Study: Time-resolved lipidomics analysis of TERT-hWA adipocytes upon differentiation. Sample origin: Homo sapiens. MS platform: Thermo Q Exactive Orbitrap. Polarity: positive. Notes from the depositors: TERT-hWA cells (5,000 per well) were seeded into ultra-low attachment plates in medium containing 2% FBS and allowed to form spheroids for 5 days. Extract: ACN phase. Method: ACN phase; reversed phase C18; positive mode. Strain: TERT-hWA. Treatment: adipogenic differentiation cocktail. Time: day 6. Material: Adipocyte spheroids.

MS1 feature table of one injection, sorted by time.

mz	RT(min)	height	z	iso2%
567.5748	27.43	4.6e4	-	-
479.3936	27.48	1.1e5	-	-
615.4881	27.48	8.6e4	-	-
391.2582	27.48	6.3e4	-	-
387.1361	27.48	5.4e4	-	-
513.4198	27.52	9.2e4	-	-
269.0745	27.52	5.5e4	-	-
326.2689	27.57	1.0e5	-	-
553.1984	27.57	8.3e4	-	-
392.2287	27.57	7.7e4	-	-
332.8972	27.57	7.4e4	-	-
326.2544	27.57	6.5e4	-	-
258.2068	27.57	5.8e4	-	-
346.0320	27.57	5.5e4	-	-
256.2638	27.61	1.5e5	-	-
336.2020	27.61	1.4e5	-	-
531.4780	27.61	9.8e4	-	-
306.1913	27.61	9.1e4	-	-
388.8594	27.61	7.4e4	-	-
311.2205	27.61	7.3e4	-	-
456.8473	27.61	7.1e4	-	-
291.1569	27.61	6.0e4	-	-
268.1992	27.61	5.7e4	-	-
329.2108	27.61	5.6e4	-	-
305.1720	27.61	5.4e4	-	-
334.8374	27.61	5.3e4	-	-
441.2108	27.61	5.3e4	-	-
555.1775	27.61	5.2e4	-	-
257.2114	27.61	5.0e4	-	-
277.1416	27.65	1.3e5	-	-
364.2335	27.65	8.6e4	-	-
276.1808	27.65	7.4e4	-	-
258.1704	27.65	7.1e4	-	-
276.2619	27.65	5.6e4	-	-
279.1945	27.65	5.3e4	-	-
281.0999	27.65	4.6e4	-	-
304.1758	27.70	1.2e5	-	-
278.1317	27.70	9.0e4	-	-
271.2271	27.70	7.6e4	-	-
332.8401	27.70	6.2e4	-	-
378.3214	27.70	5.3e4	-	-
322.2956	27.70	4.9e4	-	-
334.3316	27.70	4.5e4	-	-
563.3708	27.74	7.6e4	-	-
281.1652	27.78	1.3e5	-	-
297.1313	27.78	1.1e5	-	-
278.2693	27.78	9.1e4	-	-
285.1692	27.78	8.0e4	-	-
321.2406	27.78	8.0e4	-	-
301.1636	27.78	7.2e4	-	-
302.1590	27.78	5.1e4	-	-
289.9318	27.83	1.4e5	-	-
320.2071	27.83	1.1e5	-	-
464.2935	27.83	8.5e4	-	-
322.8686	27.83	7.2e4	-	-
297.2791	27.83	7.0e4	-	-
402.3582	27.83	6.1e4	-	-
628.1939	27.83	5.9e4	-	-
292.1758	27.83	5.4e4	-	-
389.2688	27.83	5.3e4	-	-
555.4662	27.83	5.2e4	-	-
362.2167	27.87	1.3e5	-	-
469.3935	27.87	1.1e5	-	-
659.5139	27.87	6.1e4	-	-
391.3111	27.87	6.0e4	-	-
281.2110	27.87	5.5e4	-	-
281.8429	27.87	5.0e4	-	-
287.1476	27.87	4.4e4	-	-
364.1754	27.92	5.6e4	-	-
297.2057	27.92	5.5e4	-	-
300.2537	27.92	5.3e4	-	-
262.1653	27.96	1.2e5	-	-
433.3317	27.96	1.2e5	-	-
290.1602	27.96	1.2e5	-	-
376.2334	27.96	9.3e4	-	-
288.2172	27.96	6.4e4	-	-
267.2686	27.96	6.2e4	-	-
428.1993	28.00	1.5e5	-	-
311.1844	28.00	9.1e4	-	-
359.8593	28.00	8.0e4	-	-
348.2021	28.00	7.0e4	-	-
339.1783	28.00	6.0e4	-	-
299.1848	28.00	5.1e4	-	-
256.1624	28.00	4.8e4	-	-
324.2749	28.05	1.5e5	-	-
377.2690	28.05	7.6e4	-	-
353.1940	28.05	6.6e4	-	-
286.1652	28.05	5.9e4	-	-
280.1756	28.05	5.6e4	-	-
277.2157	28.05	5.0e4	-	-
314.1963	28.09	1.5e5	-	-
411.1728	28.09	1.2e5	-	-
416.3741	28.09	6.1e4	-	-
369.2974	28.09	4.7e4	-	-
265.1801	28.14	1.2e5	-	-
750.5594	28.14	8.7e4	-	-
407.2795	28.14	8.0e4	-	-
400.8280	28.14	7.5e4	-	-
264.9101	28.14	7.3e4	-	-
310.2005	28.14	7.0e4	-	-
276.1446	28.14	6.6e4	-	-
384.3473	28.14	4.9e4	-	-
470.2464	28.18	1.1e5	-	-
301.9883	28.18	6.7e4	-	-
367.2101	28.18	6.3e4	-	-
387.1360	28.18	6.2e4	-	-
389.1125	28.18	4.9e4	-	-
400.2335	28.23	9.3e4	-	-
371.1015	28.23	6.9e4	-	-
305.1721	28.23	5.1e4	-	-
430.1262	28.23	4.8e4	-	-
257.1902	28.27	1.3e5	-	-
313.2739	28.27	1.1e5	-	-
321.2057	28.27	8.5e4	-	-
379.2529	28.27	8.2e4	-	-
257.0998	28.27	8.0e4	-	-
377.3267	28.27	7.8e4	-	-
646.4600	28.27	7.0e4	-	-
269.0746	28.27	5.5e4	-	-
327.3819	28.31	6.5e4	-	-
267.2320	28.31	6.4e4	-	-
330.2640	28.31	6.4e4	-	-
360.2377	28.31	5.8e4	-	-
261.1313	28.31	5.7e4	-	-
274.1716	28.31	4.8e4	-	-
300.2021	28.36	1.5e5	-	-
344.1048	28.36	1.2e5	-	-
538.1462	28.36	6.6e4	-	-
468.8156	28.36	6.4e4	-	-
316.2121	28.36	6.3e4	-	-
279.1942	28.36	6.3e4	-	-
307.3042	28.36	4.5e4	-	-
285.9648	28.40	1.1e5	-	-
288.2254	28.40	8.7e4	-	-
315.1499	28.40	8.3e4	-	-
337.1625	28.40	7.8e4	-	-
283.1755	28.40	7.1e4	-	-
341.2675	28.40	6.0e4	-	-
408.3323	28.40	5.0e4	-	-
260.1940	28.45	1.1e5	-	-
422.2903	28.45	9.3e4	-	-
397.1840	28.45	9.2e4	-	-
388.2546	28.45	8.0e4	-	-
311.2947	28.45	6.1e4	-	-
280.1756	28.45	5.6e4	-	-
284.3315	28.45	5.4e4	-	-
563.8222	28.45	5.3e4	-	-
659.5143	28.45	5.2e4	-	-
442.2152	28.45	4.8e4	-	-
295.1156	28.49	1.3e5	-	-
341.1945	28.49	8.3e4	-	-
325.2926	28.49	6.1e4	-	-
585.4765	28.49	6.1e4	-	-
304.2124	28.49	6.0e4	-	-
322.2957	28.49	5.7e4	-	-
287.1476	28.49	5.5e4	-	-
616.8164	28.49	5.4e4	-	-
363.2311	28.49	5.2e4	-	-
374.3269	28.53	6.5e4	-	-
418.2441	28.53	5.2e4	-	-
281.0999	28.53	4.8e4	-	-
429.8437	28.53	4.7e4	-	-
332.9994	28.58	1.2e5	-	-
293.1962	28.58	9.6e4	-	-
478.1788	28.58	9.6e4	-	-
524.3959	28.58	5.7e4	-	-
346.0320	28.58	5.6e4	-	-
276.2619	28.58	5.0e4	-	-
431.9178	28.58	4.9e4	-	-
380.2284	28.62	7.9e4	-	-
307.1519	28.62	6.1e4	-	-
291.1568	28.62	6.0e4	-	-
344.2067	28.62	5.0e4	-	-
253.2164	28.67	1.0e5	-	-
368.2925	28.67	9.1e4	-	-
427.8471	28.67	7.9e4	-	-
381.3412	28.67	7.1e4	-	-
286.1652	28.67	6.2e4	-	-
369.2974	28.67	5.0e4	-	-
341.0939	28.71	7.1e4	-	-
310.2230	28.71	7.1e4	-	-
252.0507	28.71	6.8e4	-	-
292.1757	28.71	5.9e4	-	-
281.2110	28.71	5.2e4	-	-
300.2537	28.71	5.1e4	-	-
303.9852	28.76	7.5e4	-	-
462.1471	28.76	6.9e4	-	-
288.2172	28.76	6.4e4	-	-
555.1774	28.76	5.7e4	-	-
367.2103	28.76	5.2e4	-	-
303.2897	28.80	8.7e4	-	-
302.1593	28.80	4.9e4	-	-
468.8724	28.80	4.7e4	-	-
335.2215	28.84	1.4e5	-	-
274.8817	28.84	1.2e5	-	-
299.1849	28.84	4.2e4	-	-
298.2459	28.89	7.5e4	-	-
672.5261	28.89	7.0e4	-	-
305.2455	28.89	6.7e4	-	-
267.2686	28.89	6.4e4	-	-
257.2114	28.89	6.0e4	-	-
453.3985	28.93	1.0e5	-	-
320.2435	28.93	8.6e4	-	-
563.3708	28.93	7.1e4	-	-
498.4005	28.93	5.2e4	-	-
287.1476	28.93	5.0e4	-	-
346.2226	28.98	7.9e4	-	-
524.3959	28.98	4.6e4	-	-
586.4534	29.02	4.6e4	-	-
420.2600	29.07	7.6e4	-	-
308.1708	29.07	4.4e4	-	-
402.8248	29.11	7.4e4	-	-
538.8004	29.11	5.4e4	-	-
292.1757	29.11	4.7e4	-	-
658.5109	29.15	1.5e5	-	-
332.8401	29.15	6.1e4	-	-
295.1900	29.20	7.5e4	-	-
261.1312	29.20	6.7e4	-	-
285.2061	29.20	4.8e4	-	-
325.2925	29.20	4.7e4	-	-
286.2743	29.20	4.5e4	-	-
305.2524	29.24	1.2e5	-	-
299.2583	29.24	8.9e4	-	-
350.2177	29.24	5.1e4	-	-
334.3318	29.24	4.9e4	-	-
359.2057	29.24	4.8e4	-	-
283.1523	29.29	1.4e5	-	-
557.4460	29.29	7.8e4	-	-
524.8346	29.29	6.3e4	-	-
323.1822	29.29	6.3e4	-	-
273.1389	29.33	5.0e4	-	-
319.2845	29.37	6.4e4	-	-
258.2068	29.37	5.2e4	-	-
276.8787	29.42	9.0e4	-	-
322.2955	29.42	5.8e4	-	-
311.2946	29.42	5.5e4	-	-
353.2302	29.42	5.1e4	-	-
276.2618	29.42	4.9e4	-	-
626.2128	29.46	7.8e4	-	-
369.2975	29.51	5.3e4	-	-
334.2951	29.51	5.3e4	-	-
389.2688	29.51	4.4e4	-	-
765.5784	29.55	1.2e5	-	-
316.1754	29.55	9.0e4	-	-
541.4511	29.55	8.0e4	-	-
360.2377	29.55	7.1e4	-	-
328.2485	29.55	5.9e4	-	-
304.2123	29.55	5.8e4	-	-
362.2271	29.55	5.6e4	-	-
339.1418	29.59	1.3e5	-	-
265.1421	29.59	9.3e4	-	-
555.4664	29.59	6.5e4	-	-
278.1602	29.59	6.0e4	-	-
274.1714	29.59	5.3e4	-	-
326.2543	29.64	6.8e4	-	-
341.2671	29.64	4.8e4	-	-
365.1936	29.64	4.8e4	-	-
279.1209	29.68	7.4e4	-	-
286.2016	29.73	7.2e4	-	-
468.8727	29.73	5.6e4	-	-
372.0662	29.73	5.6e4	-	-
592.8213	29.73	4.7e4	-	-
260.1497	29.77	1.2e5	-	-
301.9007	29.77	1.1e5	-	-
306.2428	29.77	6.0e4	-	-
290.2773	29.77	5.8e4	-	-
284.3315	29.77	5.2e4	-	-
560.4236	29.77	5.2e4	-	-
554.1767	29.82	1.2e5	-	-
357.9193	29.82	7.7e4	-	-
281.2109	29.82	5.6e4	-	-
409.3726	29.86	9.2e4	-	-
359.8592	29.86	6.8e4	-	-
367.2100	29.86	5.5e4	-	-
719.8544	29.86	5.1e4	-	-
400.2974	29.90	8.0e4	-	-
346.0319	29.90	5.9e4	-	-
478.9273	29.90	5.1e4	-	-
262.0507	29.95	1.4e5	-	-
352.3062	29.95	1.3e5	-	-
338.2322	29.95	9.6e4	-	-
562.5206	29.95	7.8e4	-	-
339.1783	29.95	6.2e4	-	-
588.5533	29.95	4.5e4	-	-
330.1701	29.99	8.4e4	-	-
555.1776	29.99	6.5e4	-	-
374.0634	29.99	5.7e4	-	-
287.1475	29.99	5.4e4	-	-
560.5215	30.04	5.4e4	-	-
269.0746	30.04	5.3e4	-	-
371.8850	30.08	5.3e4	-	-
305.1721	30.08	5.0e4	-	-
402.8248	30.12	7.1e4	-	-
477.3330	30.17	6.6e4	-	-
344.2280	30.26	1.4e5	-	-
498.4007	30.30	6.2e4	-	-
291.1941	30.30	4.8e4	-	-
425.9069	30.34	6.9e4	-	-
476.4190	30.34	6.0e4	-	-
369.1890	30.39	1.2e5	-	-
257.1748	30.39	6.6e4	-	-
470.8124	30.39	6.3e4	-	-
367.2101	30.39	5.4e4	-	-
524.3960	30.39	4.6e4	-	-
352.2482	30.43	1.4e5	-	-
366.2642	30.43	1.2e5	-	-
256.1758	30.43	9.1e4	-	-
293.1363	30.43	7.9e4	-	-
538.8003	30.43	6.2e4	-	-
328.2484	30.48	5.9e4	-	-
391.2582	30.48	5.5e4	-	-
288.1807	30.52	1.2e5	-	-
279.1802	30.52	7.3e4	-	-
352.2338	30.52	6.1e4	-	-
284.2223	30.52	6.0e4	-	-
284.3315	30.52	5.9e4	-	-
646.4598	30.52	5.8e4	-	-
257.2114	30.52	5.7e4	-	-
389.1124	30.52	5.4e4	-	-
395.3565	30.57	1.3e5	-	-
344.8661	30.57	1.3e5	-	-
448.3507	30.57	7.5e4	-	-
269.0744	30.57	6.2e4	-	-
468.8727	30.57	5.8e4	-	-
253.1419	30.61	1.2e5	-	-
290.9526	30.61	5.3e4	-	-
256.1548	30.65	6.0e4	-	-
906.8263	30.65	5.8e4	-	-
297.2056	30.65	5.2e4	-	-
252.0507	30.70	6.6e4	-	-
334.2951	30.70	6.5e4	-	-
478.9273	30.70	6.4e4	-	-
292.1757	30.70	5.4e4	-	-
548.8290	30.74	1.1e5	-	-
399.2002	30.74	7.5e4	-	-
495.8344	30.74	7.2e4	-	-
400.8847	30.74	6.3e4	-	-
626.2122	30.74	5.6e4	-	-
307.1519	30.74	5.5e4	-	-
337.2351	30.79	9.9e4	-	-
355.1733	30.79	7.6e4	-	-
265.1050	30.79	7.4e4	-	-
628.1937	30.79	6.2e4	-	-
268.1992	30.79	5.8e4	-	-
563.8223	30.79	5.5e4	-	-
585.4773	30.79	5.4e4	-	-
339.2886	30.79	4.7e4	-	-
325.1627	30.83	1.3e5	-	-
255.1211	30.83	9.4e4	-	-
752.7914	30.83	6.4e4	-	-
272.2587	30.83	6.1e4	-	-
477.9058	30.83	5.9e4	-	-
300.2538	30.83	5.0e4	-	-
253.1050	30.88	7.0e4	-	-
303.9852	30.88	6.5e4	-	-
276.2618	30.88	5.6e4	-	-
264.9101	30.88	5.6e4	-	-
411.1994	30.88	5.4e4	-	-
336.2384	30.88	4.9e4	-	-
269.1749	30.92	1.3e5	-	-
258.2068	30.92	5.8e4	-	-
279.1943	30.92	5.7e4	-	-
306.2426	30.92	5.5e4	-	-
536.8035	30.92	5.5e4	-	-
300.1137	30.92	5.1e4	-	-
387.1360	30.92	5.0e4	-	-
291.1568	30.96	6.0e4	-	-
588.5530	30.96	5.9e4	-	-
273.1390	30.96	5.6e4	-	-
288.2171	31.01	7.0e4	-	-
439.8723	31.01	6.3e4	-	-
410.9402	31.01	5.2e4	-	-
477.3333	31.01	5.0e4	-	-
386.1517	31.05	1.4e5	-	-
302.1965	31.05	1.1e5	-	-
602.8506	31.09	1.1e5	-	-
353.1939	31.09	6.7e4	-	-
300.2169	31.09	5.9e4	-	-
538.8002	31.09	5.5e4	-	-
274.1714	31.09	5.0e4	-	-
391.3111	31.09	5.0e4	-	-
309.2275	31.14	1.2e5	-	-
709.8258	31.14	8.2e4	-	-
568.3253	31.14	5.5e4	-	-
378.9008	31.14	4.8e4	-	-
571.4618	31.18	1.2e5	-	-
280.1756	31.18	4.9e4	-	-
309.1313	31.23	1.1e5	-	-
267.2686	31.23	5.9e4	-	-
357.2036	31.23	5.9e4	-	-
343.1732	31.27	1.0e5	-	-
286.9075	31.27	1.0e5	-	-
317.1361	31.27	8.6e4	-	-
344.0350	31.27	5.8e4	-	-
371.1014	31.27	5.2e4	-	-
545.8934	31.27	5.0e4	-	-
385.1841	31.32	1.2e5	-	-
268.2122	31.32	1.2e5	-	-
283.2261	31.32	8.1e4	-	-
353.2302	31.32	6.8e4	-	-
